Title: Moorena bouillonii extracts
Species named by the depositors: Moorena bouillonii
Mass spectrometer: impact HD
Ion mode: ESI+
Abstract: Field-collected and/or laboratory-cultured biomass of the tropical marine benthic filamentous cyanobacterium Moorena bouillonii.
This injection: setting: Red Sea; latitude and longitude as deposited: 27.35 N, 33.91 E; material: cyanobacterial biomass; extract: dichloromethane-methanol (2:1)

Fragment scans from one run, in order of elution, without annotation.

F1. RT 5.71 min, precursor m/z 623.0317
#Mass, int
623.0319, 999
540.0043, 909
477.9851, 360
558.0148, 298
393.9629, 217
475.9897, 203
455.9824, 178
413.9709, 140
415.9663, 123
331.9442, 101

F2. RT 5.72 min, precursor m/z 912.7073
#Mass, int
912.7067, 999
262.1273, 62
616.3987, 44
489.2891, 28
362.1879, 25
658.5012, 16
210.1313, 15
785.6124, 14
490.2932, 13
617.3998, 12

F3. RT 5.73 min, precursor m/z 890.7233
#Mass, int
210.1308, 999
211.1335, 133
312.1685, 121
313.1728, 40
185.0625, 25
594.4114, 25
385.2590, 23

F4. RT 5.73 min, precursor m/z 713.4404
#Mass, int
403.1066, 999
417.1219, 334
435.1312, 207
404.1102, 179
375.1098, 147
313.1085, 115
418.1190, 93
357.0969, 92
367.0830, 84
385.0999, 81

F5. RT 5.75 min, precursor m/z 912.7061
#Mass, int
912.7070, 999
262.1272, 81
616.3966, 49
489.2881, 42
362.1828, 29
658.5029, 20
210.1328, 18
263.1320, 14
785.5999, 14
479.2673, 12

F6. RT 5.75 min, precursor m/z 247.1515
#Mass, int
124.0605, 999
168.0437, 237
148.0641, 168
150.0329, 126
165.0926, 116
154.0269, 114
125.0617, 77
140.0463, 76
136.0173, 69
169.0440, 47

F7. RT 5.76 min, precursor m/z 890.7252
#Mass, int
210.1307, 999
312.1698, 157
211.1346, 125
185.0611, 28
385.2650, 21

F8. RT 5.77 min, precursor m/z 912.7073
#Mass, int
912.7074, 999
262.1278, 72
616.3951, 52
362.1863, 39
658.5036, 37
785.6089, 24
617.3883, 18
210.1306, 15
489.2911, 15
149.0015, 15

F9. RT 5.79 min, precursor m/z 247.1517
#Mass, int
124.0608, 999
148.0638, 260
140.0467, 188
168.0437, 169
154.0293, 100
136.0125, 97
83.0284, 91
165.0925, 89
122.0344, 63
107.0346, 62

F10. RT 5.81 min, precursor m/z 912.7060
#Mass, int
912.7055, 999
262.1270, 77
616.3936, 42
362.1875, 27
489.2892, 25
785.6019, 19
658.5063, 18
617.3925, 18
558.4432, 15
210.1317, 11

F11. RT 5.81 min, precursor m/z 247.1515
#Mass, int
124.0609, 999
148.0635, 334
168.0443, 163
165.0922, 144
107.0330, 115
136.0137, 76
140.0460, 62
149.0681, 62
154.0278, 62
125.0639, 52

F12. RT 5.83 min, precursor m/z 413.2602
#Mass, int
413.2595, 999
301.1292, 515
188.9957, 255
170.9839, 132
302.1325, 99

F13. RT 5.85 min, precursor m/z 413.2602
#Mass, int
413.2590, 999
301.1298, 787
188.9960, 246
302.1306, 146
170.9822, 91
189.9993, 51
303.1405, 45
145.0753, 41
295.1366, 41

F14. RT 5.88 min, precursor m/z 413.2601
#Mass, int
413.2587, 999
301.1295, 420
188.9945, 376
170.9827, 199
302.1332, 197
121.0751, 73
109.0736, 66

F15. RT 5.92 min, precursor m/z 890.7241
#Mass, int
210.1313, 999
211.1340, 134
312.1688, 125
313.1728, 29

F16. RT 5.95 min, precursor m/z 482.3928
#Mass, int
482.3929, 999
481.3456, 117

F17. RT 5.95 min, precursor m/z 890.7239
#Mass, int
210.1308, 999
312.1695, 139
211.1346, 126
185.0609, 27
313.1739, 26

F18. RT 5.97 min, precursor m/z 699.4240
#Mass, int
389.0908, 999
390.0930, 222
329.0682, 141
421.1190, 105
302.0786, 104
355.0845, 86
343.0836, 68
347.0775, 54
361.0938, 49
301.0702, 47

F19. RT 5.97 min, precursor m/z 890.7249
#Mass, int
210.1307, 999
312.1689, 146
211.1347, 136
385.2614, 29
594.4113, 22
313.1716, 21

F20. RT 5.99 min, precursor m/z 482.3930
#Mass, int
482.3930, 999
208.0419, 15
283.2531, 8

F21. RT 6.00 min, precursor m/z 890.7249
#Mass, int
210.1309, 999
312.1695, 181
211.1334, 148
313.1711, 28
385.2612, 21

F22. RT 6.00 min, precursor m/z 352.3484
#Mass, int
270.2654, 999
352.3460, 195
271.2702, 171
102.0608, 31
83.0529, 22

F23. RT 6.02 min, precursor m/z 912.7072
#Mass, int
912.7062, 999
262.1279, 70
616.3922, 44
362.1858, 32
489.2907, 22
785.6035, 20
658.5050, 20
617.3976, 16
210.1303, 10
558.4474, 9

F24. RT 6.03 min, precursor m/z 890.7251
#Mass, int
210.1310, 999
312.1689, 152
211.1348, 136
313.1747, 25
156.1153, 24
100.0821, 24
185.0607, 23

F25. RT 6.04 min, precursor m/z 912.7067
#Mass, int
912.7064, 999
262.1275, 82
616.3936, 46
489.2914, 40
362.1855, 37
785.6005, 20
617.3987, 19
658.5030, 19
659.5091, 14
210.1301, 14

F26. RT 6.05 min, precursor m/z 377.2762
#Mass, int
159.0941, 999
133.0760, 858
119.0588, 856
157.0782, 830
145.0769, 778
105.0411, 711
147.0930, 613
121.0752, 556
143.0623, 495
131.0588, 470

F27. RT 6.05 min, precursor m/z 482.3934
#Mass, int
482.3923, 999
168.0444, 192
208.0397, 191
140.0453, 74
389.1237, 46
364.3105, 41
357.1033, 40
283.2546, 37
228.2126, 33
343.0830, 33

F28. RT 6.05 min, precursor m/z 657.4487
#Mass, int
347.1148, 999
379.1421, 855
348.1177, 195
380.1452, 190
361.1308, 154
208.0395, 60
291.0850, 49
273.0733, 36
349.1192, 32
362.1348, 32

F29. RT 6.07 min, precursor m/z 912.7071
#Mass, int
912.7071, 999
262.1276, 78
616.3931, 57
489.2889, 37
362.1848, 37
658.5016, 28
210.1306, 19
479.2671, 18
558.4445, 16
617.4003, 15

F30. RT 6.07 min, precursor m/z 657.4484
#Mass, int
347.1149, 999
379.1425, 827
348.1179, 181
380.1458, 163
361.1310, 149
208.0397, 47
291.0854, 41
273.0735, 36
362.1328, 25
657.4537, 23
